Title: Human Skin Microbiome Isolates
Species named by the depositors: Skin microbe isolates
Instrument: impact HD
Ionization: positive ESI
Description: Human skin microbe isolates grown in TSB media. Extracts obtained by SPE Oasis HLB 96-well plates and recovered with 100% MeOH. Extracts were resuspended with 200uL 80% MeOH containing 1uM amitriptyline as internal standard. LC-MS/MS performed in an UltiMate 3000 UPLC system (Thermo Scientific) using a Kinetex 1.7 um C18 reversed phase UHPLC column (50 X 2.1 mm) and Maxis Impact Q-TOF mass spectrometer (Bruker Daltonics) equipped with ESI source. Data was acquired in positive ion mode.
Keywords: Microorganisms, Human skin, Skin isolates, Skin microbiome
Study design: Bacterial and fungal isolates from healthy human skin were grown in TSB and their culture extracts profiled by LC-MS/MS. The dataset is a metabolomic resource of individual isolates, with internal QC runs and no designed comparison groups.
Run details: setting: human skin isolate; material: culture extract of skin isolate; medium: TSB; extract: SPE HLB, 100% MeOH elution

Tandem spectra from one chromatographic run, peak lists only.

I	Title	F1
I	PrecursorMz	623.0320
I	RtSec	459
idx,mz,intensity
1,269.9238,455
2,287.9350,484
3,289.9323,787
4,290.9161,427
5,329.9473,392
6,331.9442,1243
7,333.9389,388
8,351.9508,956
9,353.9471,501
10,373.9572,401
11,393.9650,2251
12,413.9704,1558
13,415.9673,1429
14,455.9845,2136
15,457.9796,748
16,475.9894,2243
17,477.9854,3633
18,540.0048,9999
19,541.0081,1079
20,558.0157,3315
21,623.0317,9031

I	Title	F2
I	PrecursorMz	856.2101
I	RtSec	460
idx,mz,intensity
1,223.0469,562
2,225.0374,407
3,226.0319,425
4,240.0729,455
5,284.9964,413
6,285.9959,425
7,286.9929,628
8,299.0516,945
9,300.0500,855
10,301.0511,885
11,302.0513,413
12,311.1224,395
13,355.0604,2351
14,356.0593,2214
15,357.0596,3051
16,358.0598,1807
17,359.0222,844
18,359.0553,431
19,361.0193,1167
20,362.0171,586
21,371.0952,1495
22,372.0951,802
23,373.0934,1262
24,430.0879,413
25,431.0819,963
26,432.0826,688
27,449.1063,527
28,853.4497,539
29,856.2096,9999

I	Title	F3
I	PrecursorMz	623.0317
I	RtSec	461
idx,mz,intensity
1,125.9642,478
2,269.9236,482
3,289.9291,663
4,290.9160,410
5,291.9261,439
6,329.9483,544
7,331.9436,1388
8,351.9522,790
9,352.9370,413
10,353.9467,663
11,373.9546,480
12,393.9641,2360
13,395.9588,460
14,411.9742,385
15,413.9708,1551
16,415.9664,1482
17,455.9835,1914
18,457.9805,500
19,475.9910,2335
20,477.9855,4035
21,478.9807,424
22,540.0041,9999
23,541.0065,1089
24,558.0143,2890
25,623.0311,9014

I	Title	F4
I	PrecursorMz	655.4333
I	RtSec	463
idx,mz,intensity
1,184.8699,495
2,196.9759,310
3,213.1383,361
4,244.1093,597
5,445.2675,2849
6,446.2724,680
7,460.2917,8022
8,461.2948,2688
9,462.2953,662
10,478.3065,398
11,655.4335,9999

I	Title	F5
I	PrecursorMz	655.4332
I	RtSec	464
idx,mz,intensity
1,107.9372,321
2,169.1128,254
3,228.1308,273
4,244.1130,845
5,245.1132,339
6,310.1994,285
7,417.2344,476
8,443.2846,439
9,444.2917,267
10,445.2698,3137
11,446.2684,1431
12,460.2896,9999
13,461.2946,3942
14,462.2952,491
15,478.3001,324
16,653.3860,200
17,655.4336,8363

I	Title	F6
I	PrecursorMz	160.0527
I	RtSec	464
idx,mz,intensity
1,115.0269,2959
2,117.0281,1443
3,130.0388,9999
4,131.0456,1053
5,132.0541,2064
6,142.0423,647
7,143.0470,2023
8,160.0532,4619

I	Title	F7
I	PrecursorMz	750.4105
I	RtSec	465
idx,mz,intensity
1,198.9570,226
2,709.3813,9999
3,710.3853,4470
4,711.3817,4126
5,712.3860,1854
6,713.3896,386
7,750.4067,344

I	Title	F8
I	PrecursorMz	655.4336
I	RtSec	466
idx,mz,intensity
1,107.9382,236
2,244.1146,1184
3,255.1238,246
4,283.2513,238
5,417.2380,545
6,443.2905,268
7,445.2661,3513
8,446.2682,862
9,447.2752,295
10,460.2906,9999
11,461.2968,3247
12,462.2998,712
13,653.3989,211
14,655.4341,8549

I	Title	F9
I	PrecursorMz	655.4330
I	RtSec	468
idx,mz,intensity
1,147.0518,208
2,169.1101,217
3,228.1360,389
4,244.1132,695
5,246.1135,208
6,255.1198,371
7,283.2512,226
8,310.1992,357
9,417.2370,612
10,443.2878,229
11,445.2692,2622
12,446.2695,660
13,460.2903,9477
14,461.2943,3283
15,462.2963,434
16,478.3044,452
17,655.4344,9999

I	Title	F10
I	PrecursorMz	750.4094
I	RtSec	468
idx,mz,intensity
1,198.9550,337
2,693.3520,214
3,709.3824,9999
4,710.3856,5400
5,711.3821,5331
6,712.3802,2358
7,713.3908,382

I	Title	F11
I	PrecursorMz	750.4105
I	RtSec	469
idx,mz,intensity
1,709.3815,9999
2,710.3848,5820
3,711.3821,6176
4,712.3798,1709
5,713.3826,558
6,750.4128,326

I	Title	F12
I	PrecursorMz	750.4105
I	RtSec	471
idx,mz,intensity
1,198.9579,203
2,693.3484,286
3,709.3817,9999
4,710.3857,4650
5,711.3820,4912
6,712.3823,2348
7,713.3885,311

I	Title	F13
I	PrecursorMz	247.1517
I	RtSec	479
idx,mz,intensity
1,83.0258,286
2,107.0315,1198
3,120.0519,464
4,124.0599,9999
5,125.0626,885
6,148.0624,2800
7,154.0512,267
8,165.0910,796
9,189.0925,582
10,206.1215,202

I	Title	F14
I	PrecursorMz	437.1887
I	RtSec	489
idx,mz,intensity
1,123.0134,569
2,267.0990,569
3,295.1438,456
4,435.2017,470
5,435.2687,622
6,437.1879,9999

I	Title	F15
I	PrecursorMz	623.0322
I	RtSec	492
idx,mz,intensity
1,125.9650,866
2,248.9629,475
3,269.9254,589
4,274.9191,548
5,287.9364,451
6,289.9331,963
7,292.9108,506
8,331.9436,1369
9,333.9412,493
10,351.9520,651
11,353.9475,627
12,354.9290,427
13,371.9592,528
14,393.9628,2829
15,395.9601,465
16,413.9687,1648
17,415.9656,1860
18,455.9838,2860
19,457.9752,529
20,475.9895,3159
21,477.9849,4175
22,478.9789,599
23,494.0059,427
24,540.0037,9999
25,541.0062,1019
26,558.0150,3351
27,623.0311,9354

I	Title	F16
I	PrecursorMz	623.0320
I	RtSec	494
idx,mz,intensity
1,247.9156,358
2,269.9208,537
3,274.9182,400
4,289.9290,754
5,290.9144,434
6,291.9251,514
7,311.9372,462
8,331.9444,1090
9,351.9503,851
10,352.9337,452
11,353.9460,422
12,373.9548,408
13,393.9627,2306
14,411.9753,357
15,413.9719,1189
16,415.9677,1523
17,455.9835,2231
18,457.9792,762
19,475.9886,1821
20,477.9859,3386
21,478.9745,401
22,540.0045,9999
23,541.0070,858
24,558.0161,2859
25,559.0210,537
26,623.0323,8076

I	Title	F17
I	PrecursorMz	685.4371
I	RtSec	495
idx,mz,intensity
1,683.4364,59
2,685.4374,9999

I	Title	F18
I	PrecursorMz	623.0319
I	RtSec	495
idx,mz,intensity
1,125.9660,383
2,269.9234,576
3,287.9335,447
4,289.9320,485
5,292.9080,409
6,309.9386,425
7,311.9362,430
8,329.9460,541
9,331.9431,1115
10,333.9391,455
11,351.9510,746
12,373.9584,496
13,393.9637,1886
14,413.9722,1511
15,415.9656,1465
16,416.9520,459
17,455.9812,1504
18,457.9825,488
19,475.9898,2551
20,477.9844,3613
21,478.9721,565
22,540.0046,9999
23,541.0066,1076
24,558.0137,3085
25,559.0247,431
26,623.0320,8703

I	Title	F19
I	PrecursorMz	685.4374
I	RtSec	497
idx,mz,intensity
1,685.4368,9999

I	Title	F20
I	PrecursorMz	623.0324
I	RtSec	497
idx,mz,intensity
1,245.9250,528
2,269.9246,556
3,287.9366,480
4,289.9310,684
5,290.9175,610
6,291.9296,432
7,331.9453,1121
8,351.9515,1055
9,352.9409,445
10,373.9588,458
11,393.9637,2286
12,411.9743,405
13,413.9720,1393
14,415.9667,1585
15,455.9849,1693
16,457.9777,713
17,475.9898,2254
18,477.9857,3510
19,540.0039,9999
20,541.0074,883
21,558.0148,2931
22,623.0320,8822

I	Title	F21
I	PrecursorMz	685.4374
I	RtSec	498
idx,mz,intensity
1,685.4373,9999

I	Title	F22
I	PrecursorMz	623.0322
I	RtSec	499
idx,mz,intensity
1,125.9646,507
2,287.9383,522
3,289.9288,812
4,309.9399,408
5,331.9420,901
6,351.9514,781
7,353.9469,536
8,393.9628,2385
9,411.9781,450
10,413.9702,1680
11,415.9671,1225
12,416.9578,403
13,455.9834,1952
14,457.9774,640
15,475.9898,1820
16,477.9839,3243
17,478.9820,520
18,540.0029,9999
19,541.0056,974
20,558.0157,3091
21,623.0319,9291

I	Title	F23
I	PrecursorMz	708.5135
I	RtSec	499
idx,mz,intensity
1,261.0182,254
2,439.1985,1598
3,440.2027,431
4,495.2632,7768
5,496.2682,2812
6,497.2747,1016
7,537.4918,287
8,551.3269,9999
9,552.3285,4585
10,553.3394,776
11,607.3926,8612
12,608.3953,3584
13,609.4040,924
14,663.4537,6552
15,664.4583,3008
16,665.4599,791

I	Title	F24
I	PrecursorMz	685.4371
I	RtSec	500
idx,mz,intensity
1,685.4371,9999

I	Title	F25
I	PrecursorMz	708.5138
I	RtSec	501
idx,mz,intensity
1,158.9412,286
2,207.9393,238
3,437.1821,255
4,439.1975,1568
5,440.2036,683
6,444.2608,228
7,495.2627,9999
8,496.2661,3789
9,497.2648,528
10,551.3280,9242
11,552.3287,3586
12,553.3406,762
13,607.3887,8207
14,608.3956,3542
15,609.3945,359
16,663.4525,5820
17,664.4565,2607
18,665.4602,807
19,705.4559,272

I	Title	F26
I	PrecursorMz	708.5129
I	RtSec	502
idx,mz,intensity
1,158.9389,264
2,226.9348,329
3,383.1337,411
4,439.2007,1784
5,440.2027,426
6,495.2627,8817
7,496.2686,3056
8,497.2661,884
9,551.3268,9999
10,552.3323,4397
11,553.3306,487
12,554.3373,337
13,607.3925,7958
14,608.3944,4062
15,609.3983,643
16,610.4012,208
17,663.4537,6098
18,664.4584,2832
19,665.4577,529

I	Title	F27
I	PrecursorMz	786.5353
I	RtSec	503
idx,mz,intensity
1,105.0398,2300
2,122.0689,1395
3,123.0646,378
4,124.0598,9999
5,125.0600,809
6,128.0847,358
7,439.2045,417
8,495.2613,3137
9,496.2708,1167
10,551.3272,3994
11,552.3292,1283
12,607.3889,3210
13,608.3913,2073
14,609.3970,353
15,663.4507,2459
16,664.4564,1452
17,784.1804,421

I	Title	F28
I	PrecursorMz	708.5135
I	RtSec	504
idx,mz,intensity
1,383.1314,209
2,439.1964,1460
3,440.2031,614
4,495.2646,9550
5,496.2659,3217
6,497.2760,512
7,551.3276,9999
8,552.3288,4411
9,553.3307,734
10,607.3905,8432
11,608.3966,4052
12,609.4002,1357
13,663.4542,5966
14,664.4583,3049
15,665.4562,711
16,706.3704,283

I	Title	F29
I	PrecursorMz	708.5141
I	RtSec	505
idx,mz,intensity
1,439.1980,1634
2,440.1995,542
3,495.2617,9262
4,496.2655,2827
5,497.2708,722
6,551.3270,9999
7,552.3296,4460
8,553.3311,1124
9,607.3909,7782
10,608.3933,3542
11,609.3964,1142
12,663.4551,5869
13,664.4582,3073
14,665.4628,918
15,687.4620,203

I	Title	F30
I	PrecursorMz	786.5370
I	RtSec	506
idx,mz,intensity
1,105.0428,1077
2,106.0434,226
3,122.0694,1965
4,123.0634,291
5,124.0602,9999
6,125.0589,759
7,413.4164,438
8,439.1961,496
9,440.2073,217
10,495.2632,2473
11,496.2611,646
12,497.2656,278
13,551.3276,3869
14,552.3282,1304
15,553.3311,309
16,607.3902,2754
17,608.3925,1417
18,609.4043,334
19,663.4539,2473
20,664.4582,1316
21,665.4600,330
22,783.2018,254

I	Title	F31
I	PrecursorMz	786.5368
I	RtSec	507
idx,mz,intensity
1,105.0401,2092
2,122.0704,1555
3,123.0665,439
4,124.0113,379
5,124.0601,9999
6,125.0618,942
7,439.2004,413
8,495.2619,3750
9,496.2639,1197
10,497.2646,375
11,551.3253,4619
12,552.3269,1969
13,607.3912,5024
14,608.3963,1432
15,609.4049,341
16,663.4546,1972
17,664.4512,1393
18,665.4575,354
19,783.1860,303

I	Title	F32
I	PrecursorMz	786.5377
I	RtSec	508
idx,mz,intensity
1,64.9410,296
2,105.0406,1625
3,106.0476,249
4,122.0696,2583
5,123.0720,293
6,124.0594,9999
7,125.0621,684
8,127.0580,318
9,439.2043,717
10,495.2608,2964
11,496.2668,1098
12,551.3274,3745
13,552.3317,1943
14,553.3352,476
15,607.3956,3689
16,608.3934,1533
17,609.4009,428
18,663.4542,2496
19,664.4579,1394
20,665.4535,501
21,784.1844,242
22,784.5380,245

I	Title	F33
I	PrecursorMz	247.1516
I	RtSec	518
idx,mz,intensity
1,83.0279,542
2,107.0307,713
3,124.0601,9999
4,125.0614,752
5,148.0629,3044
6,149.0638,277
7,165.0911,1072

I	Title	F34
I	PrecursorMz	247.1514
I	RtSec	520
idx,mz,intensity
1,83.0268,564
2,107.0314,353
3,124.0599,9999
4,125.0633,646
5,148.0621,2064
6,149.0657,210
7,165.0907,1001
8,189.0955,251

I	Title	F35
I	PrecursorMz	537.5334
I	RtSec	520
idx,mz,intensity
1,90.9455,399
2,158.9405,767
3,226.9376,338
4,256.2485,746
5,281.2821,1736
6,282.2674,9999
7,283.2688,2375
8,284.2780,264
9,299.2947,1316
10,300.2969,299
11,311.2862,568
12,535.3237,223

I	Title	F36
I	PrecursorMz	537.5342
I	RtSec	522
idx,mz,intensity
1,90.9441,751
2,158.9411,845
3,175.0107,218
4,179.0452,245
5,226.9373,618
6,254.2308,224
7,256.2466,775
8,281.2832,1899
9,282.2668,9999
10,283.2715,2168
11,299.2977,1187
12,300.2935,209
13,311.2826,218
14,535.2776,218
15,537.5305,288

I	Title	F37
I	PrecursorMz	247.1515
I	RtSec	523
idx,mz,intensity
1,83.0272,566
2,107.0306,1075
3,120.0548,201
4,124.0597,9999
5,125.0651,346
6,148.0627,2248
7,149.0664,248
8,165.0915,879
9,189.0930,251

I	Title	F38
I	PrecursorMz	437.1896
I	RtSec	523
idx,mz,intensity
1,229.1409,511
2,265.0945,518
3,371.1526,579
4,435.2261,638
5,435.2598,496
6,437.1869,9999

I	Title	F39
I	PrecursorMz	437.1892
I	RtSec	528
idx,mz,intensity
1,90.9455,1171
2,158.9388,585
3,267.1024,609
4,435.2089,746
5,435.2634,641
6,437.1859,9999

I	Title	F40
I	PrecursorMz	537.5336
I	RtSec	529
idx,mz,intensity
1,90.9444,448
2,158.9402,1116
3,184.9563,217
4,207.9427,243
5,226.9345,761
6,237.0932,266
7,254.2367,222
8,256.2498,746
9,281.2817,1165
10,282.2664,9999
11,283.2688,2325
12,284.2812,269
13,299.2959,1258
14,300.2956,474
15,311.2829,612
16,535.3167,410
